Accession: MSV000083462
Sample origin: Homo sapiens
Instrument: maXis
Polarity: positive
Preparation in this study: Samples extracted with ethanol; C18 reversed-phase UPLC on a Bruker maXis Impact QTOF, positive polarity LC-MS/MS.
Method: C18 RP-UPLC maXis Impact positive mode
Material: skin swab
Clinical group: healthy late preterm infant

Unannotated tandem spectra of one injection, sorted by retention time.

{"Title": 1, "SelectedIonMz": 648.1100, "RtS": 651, "mz": [648.1115,337.1056,447.2985,563.3807,505.3352,389.2542,338.1097,621.4145,467.3160,380.2471,496.3339,467.8125,438.7954,438.2885,409.2730,203.0919,525.3525,564.3791,445.2777,496.8350,233.1745,351.2299,506.3409,232.1177,351.7203,175.0732,175.1362,632.4282], "intensity": [999,158,38,38,32,28,27,26,23,22,21,20,20,18,18,18,17,16,14,13,13,12,12,11,11,10,10,10]}

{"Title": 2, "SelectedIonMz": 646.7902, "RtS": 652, "mz": [337.1052,447.2953,380.2481,496.3348,563.3766,389.2512,621.4207,505.3364,438.2930,409.2644,232.1137,438.7931,117.0915,467.8143,261.1390,622.4359,157.1210,175.1346,496.8322,313.2030,564.3856,203.0939,157.1030,445.2715,467.3067,155.0806,233.1153,545.3644], "intensity": [999,899,649,592,447,438,425,410,379,338,275,269,247,235,219,212,205,194,192,183,183,181,180,179,176,170,164,161]}

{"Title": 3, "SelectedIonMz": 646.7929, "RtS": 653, "mz": [337.1080,447.2979,389.2522,505.3357,438.2867,174.0734,409.2684,380.2467,563.3742,371.2429,621.4285,157.1197,525.3574,351.2242,496.3286,155.0794,503.3167,467.8087,117.0893,496.8357,429.2892,380.7590,313.2043,409.7707,342.2203,351.7291,232.1157,467.3092], "intensity": [999,627,490,463,409,385,345,320,269,264,244,230,219,216,209,201,198,194,190,190,181,178,173,171,167,166,158,158]}

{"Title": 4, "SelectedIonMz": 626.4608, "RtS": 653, "mz": [623.0342,624.0367,541.0141,559.0237,622.0352,623.3768,478.9939,540.0078], "intensity": [999,266,106,41,35,30,23,21]}

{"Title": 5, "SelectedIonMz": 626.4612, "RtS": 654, "mz": [623.0344,624.0377,541.0114,478.9912,559.0211,175.1342,623.3788,477.9965,476.9976,622.0276,540.0073,117.0935,157.1247,456.9906,542.0145], "intensity": [999,285,100,40,39,39,31,26,24,23,22,21,21,21,20]}

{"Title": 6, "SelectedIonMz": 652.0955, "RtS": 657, "mz": [648.7779,648.4443,649.1119,337.1056,649.4456,338.1121,648.1070,649.7864,648.6721,247.0477], "intensity": [999,815,634,371,204,84,80,61,23,20]}

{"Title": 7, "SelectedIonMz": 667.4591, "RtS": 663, "mz": [667.4576,621.4162,467.3098,447.2961,496.3325,505.3380,232.1145,409.2736,563.3770,438.2932,351.2281,438.8039,389.2544,525.3615,380.2449,175.1393], "intensity": [999,52,49,44,39,38,38,37,37,37,36,34,28,28,24,24]}

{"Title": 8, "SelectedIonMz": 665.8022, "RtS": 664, "mz": [438.2888,380.2454,505.3425,409.2708,447.2925,496.3305,621.4216,563.3788,389.2515,175.1344,117.0894,438.7856,203.0943,506.3376,380.7475,331.2212,564.3859,663.4703,115.0758,157.1217,408.2637,622.4158,313.1949,232.1089,467.3145,351.2240,467.8184,371.7482], "intensity": [999,947,916,899,892,802,774,619,605,591,487,477,470,467,394,387,373,366,363,360,342,339,328,308,301,277,273,266]}

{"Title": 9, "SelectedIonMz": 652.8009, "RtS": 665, "mz": [337.1068,338.1110,563.3785,117.0920,108.0858,649.1094,175.1353,505.3336,166.1279,649.7830,447.2963,174.0737,233.1753,429.2840,389.2485,649.4279,331.2101,99.0825,195.1438], "intensity": [999,196,137,135,134,123,113,109,97,89,71,59,55,55,54,54,54,51,51]}

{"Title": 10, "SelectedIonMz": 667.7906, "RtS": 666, "mz": [667.7905,505.3407,380.2479,389.2520,467.3123,438.2908,175.1355,409.7696,117.0926,621.4207,438.7864,525.3561,409.2760,351.2243,447.2927,496.3350,371.2403,554.3674,331.2115,157.1056,563.3576,313.1992,380.7511,215.1496,574.3891,468.3047,496.8351,290.1574], "intensity": [999,53,40,38,36,33,32,30,27,27,26,25,23,20,19,17,17,17,17,16,15,15,15,14,13,13,13,12]}

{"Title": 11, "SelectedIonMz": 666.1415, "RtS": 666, "mz": [389.2534,447.2988,621.4208,438.2922,505.3311,467.3085,233.1774,563.3809,409.2711,496.3285,554.3774,351.2237,175.1332,313.1992,506.3365,438.7921,467.8103,525.3488,155.0793,380.2469,371.2432,380.7475,99.0793,117.0931,448.2999,554.8745,525.8450,564.3884], "intensity": [999,999,965,789,695,679,663,661,511,485,475,467,459,454,451,433,422,420,399,391,372,372,362,351,312,312,291,289]}

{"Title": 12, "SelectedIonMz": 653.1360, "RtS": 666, "mz": [337.1050,117.0918,175.1358,115.0782,338.1120,108.0840,447.2899,157.1241,166.1279,563.3811,505.3342,621.4235,59.0546,233.1746,215.1453,506.3433,99.0803], "intensity": [999,172,144,134,122,111,100,96,73,68,65,58,53,52,47,42,39]}

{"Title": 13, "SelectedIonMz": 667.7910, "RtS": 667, "mz": [667.7927,409.2699,467.3099,447.2971,563.3798,389.2511,438.2913,505.3404,186.1238,621.4237,496.3316,525.3564,175.1370,467.8119,380.2517,448.2973,232.1155,371.2428,409.7686,506.3373,351.2221,117.0937,313.2017,331.2085,438.7896,564.3901,554.3802,157.1044], "intensity": [999,55,50,46,44,43,36,34,32,32,30,30,29,25,24,23,23,21,20,19,18,18,17,16,16,16,15,13]}

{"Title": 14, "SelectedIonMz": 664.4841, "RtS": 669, "mz": [389.2535,447.2964,505.3362,621.4219,438.2899,409.2705,467.3073,563.3798,496.8363,409.7693,496.3308,467.8082,380.7487,380.2451,622.4208,117.0916,351.2226,438.7945,525.3542,554.8779,564.3807,371.2450,583.8965,115.0755,233.1775,313.2021,99.0785,506.3457], "intensity": [999,964,874,834,827,819,598,595,501,483,453,398,370,345,343,330,319,290,287,281,281,268,263,259,257,249,240,236]}

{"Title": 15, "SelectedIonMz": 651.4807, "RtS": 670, "mz": [337.1066,108.0869,338.1078,648.4377,648.1081,648.7769,175.1333,233.1749,117.0910,505.3347,157.1246,649.1138,166.1292,137.1079,447.2917,389.2469,115.0744,173.1175,331.2117,649.4327,371.2426,87.0463,195.1499,445.2787,215.1453,621.4232,81.0352,506.3388], "intensity": [999,331,235,229,218,152,133,130,126,124,115,105,100,94,90,82,80,75,69,60,59,58,51,51,47,45,43,42]}

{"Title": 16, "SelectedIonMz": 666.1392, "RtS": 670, "mz": [409.2708,447.2976,438.2913,389.2527,467.3111,505.3331,621.4188,563.3769,496.3325,380.2447,117.0919,186.1221,313.1995,438.7860,409.7715,99.0810,554.3706,525.8577,554.8807,496.8300,331.2106,467.8108,371.2393,232.1171,351.2259,157.1042,175.1338,525.3469], "intensity": [999,844,678,631,587,577,574,567,549,548,481,417,417,384,340,311,304,299,289,278,270,264,259,247,242,237,237,233]}

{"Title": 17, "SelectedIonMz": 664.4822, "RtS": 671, "mz": [505.3365,409.2691,438.2901,447.2934,389.2521,467.3123,563.3771,621.4188,496.8364,438.7941,467.8135,186.1239,380.2469,496.3351,117.0923,380.7529,371.2365,313.1986,506.3424,175.1365,351.2250,554.8718,525.3571,554.3727,448.3018,564.3863,322.2088,429.2832], "intensity": [999,901,875,799,708,602,572,520,482,480,464,463,419,351,347,314,297,295,288,285,259,259,243,231,229,222,197,193]}

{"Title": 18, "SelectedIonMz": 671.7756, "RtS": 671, "mz": [668.1249,668.4612,668.7922,667.7943,669.1277,669.4722,505.3402,286.8892,669.4321,174.0731,621.4330,268.8713,249.0634,365.1477,232.1110,288.8748,203.0996,204.0947,667.4586,668.7092,209.0281], "intensity": [999,730,379,164,160,65,54,52,45,43,37,31,31,27,27,25,25,24,23,21,20]}

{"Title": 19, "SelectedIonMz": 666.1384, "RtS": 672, "mz": [467.3119,389.2513,505.3386,447.2938,438.2884,380.2491,496.3315,409.2695,621.4200,563.3762,117.0914,313.2001,409.7709,496.8358,506.3504,371.2403,186.1226,438.7935,351.2294,429.2842,175.1351,622.4240,525.3566,467.8156,525.8589,203.0940,554.3726,439.2828], "intensity": [999,952,876,802,796,786,666,643,630,626,563,549,501,420,415,400,398,379,365,341,332,323,318,316,314,283,275,263]}

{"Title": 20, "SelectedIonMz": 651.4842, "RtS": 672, "mz": [337.1068,338.1095,108.0874,447.2960,175.1319,648.7811,389.2531,137.1073,117.0910,115.0761,648.1148,233.1732,648.4457,621.4131,166.1290,157.1227,505.3376,87.0469,99.0812,429.2819,186.1256,195.1488,215.1424,649.1101,448.2957,563.3813,487.3293,649.4435], "intensity": [999,284,264,195,150,126,123,120,118,110,106,101,90,83,81,79,78,73,66,62,60,59,52,50,48,46,39,39]}

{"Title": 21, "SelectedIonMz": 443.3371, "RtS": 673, "mz": [443.3360,399.2289,441.3224,389.1796], "intensity": [999,64,55,49]}

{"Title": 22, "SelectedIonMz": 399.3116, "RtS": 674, "mz": [399.3102,115.9641,116.9698,397.2957], "intensity": [999,72,61,51]}

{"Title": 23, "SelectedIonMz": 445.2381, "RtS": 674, "mz": [443.3369,445.2421,353.6751,352.6782,353.1761], "intensity": [999,299,71,67,54]}

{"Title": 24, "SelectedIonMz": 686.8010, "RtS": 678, "mz": [686.8023,505.3397,563.3866,380.2466,447.2978,409.2675,525.3472,337.1098,115.0765,526.3539,525.8541,174.0739,117.0912,679.4774], "intensity": [999,73,70,68,67,63,62,61,60,57,51,49,47,44]}

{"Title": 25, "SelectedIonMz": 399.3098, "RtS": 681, "mz": [399.3101,352.6812,117.9598,133.9750,116.9728,250.0686,115.9693], "intensity": [999,140,94,56,55,49,47]}

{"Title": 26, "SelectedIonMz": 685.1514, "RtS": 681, "mz": [447.2953,467.3130,409.2661,505.3362,621.4250,496.3340,438.2925,679.4569,563.3827,389.2525,117.0935,351.2247,337.1070,622.4215,506.3400,409.7691,175.1354,487.3274,380.2495,313.2035,331.2110,496.8340,680.4610,99.0810,497.3331,467.8060,437.2883,448.2946], "intensity": [999,944,914,890,812,809,797,742,696,657,653,630,509,505,490,486,478,428,420,412,408,397,397,385,385,381,365,365]}

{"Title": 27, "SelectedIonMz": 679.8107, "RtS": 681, "mz": [365.1381,337.1026,366.1423,677.4525,677.4125,467.3106,438.2918,447.2951,676.7844,389.2533,467.8170,677.1191,117.0919,505.3414,554.3707,338.0971,496.3341,409.2709,677.7961,409.7708,438.7887,563.3793,380.2456,351.2271,621.4212,157.1261,115.0764,59.0519], "intensity": [999,482,252,180,151,148,131,131,125,123,103,101,95,90,82,78,78,78,73,71,71,70,67,60,55,54,53,51]}

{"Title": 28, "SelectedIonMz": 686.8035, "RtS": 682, "mz": [686.8024,438.2901,467.3148,409.2681,679.4630,505.3398,563.3796,467.8157,380.2422,447.2993,621.4224,496.3279,117.0915,389.2521,186.1252,525.3495,351.2307,554.3768,438.7915,175.1348,525.8470,680.4693,273.1847,503.3173,337.1038,466.3053,583.4009,174.0733], "intensity": [999,71,71,63,56,50,50,49,47,47,42,42,31,30,30,30,29,27,24,23,22,20,20,19,19,18,18,18]}

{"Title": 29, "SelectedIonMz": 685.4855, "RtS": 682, "mz": [447.2941,409.2696,380.2482,438.2880,467.3062,621.4160,563.3851,496.3287,389.2534,117.0898,679.4557,437.2805,409.7719,505.3326,351.2260,380.7432,157.1076,438.7906,496.8406,186.1250,331.2054,337.1047,525.8538,525.3558,233.1724,400.2586,680.4678,390.2595], "intensity": [999,947,928,890,741,651,592,552,514,492,452,447,402,379,376,374,365,358,343,339,329,298,296,294,289,289,289,251]}

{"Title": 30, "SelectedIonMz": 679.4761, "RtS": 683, "mz": [365.1377,337.1068,438.2896,366.1404,677.4189,447.2963,505.3381,117.0924,563.3806,380.2532,467.3131,389.2518,677.1266,676.7884,496.3282,554.3699,409.2686,233.1786,621.4257,186.1245,157.1053,496.8330,409.7708,338.1044,467.8082,351.2232,429.2901,157.1223], "intensity": [999,435,228,218,153,136,134,131,122,105,101,97,96,96,93,91,89,86,86,78,76,74,73,67,66,64,64,63]}
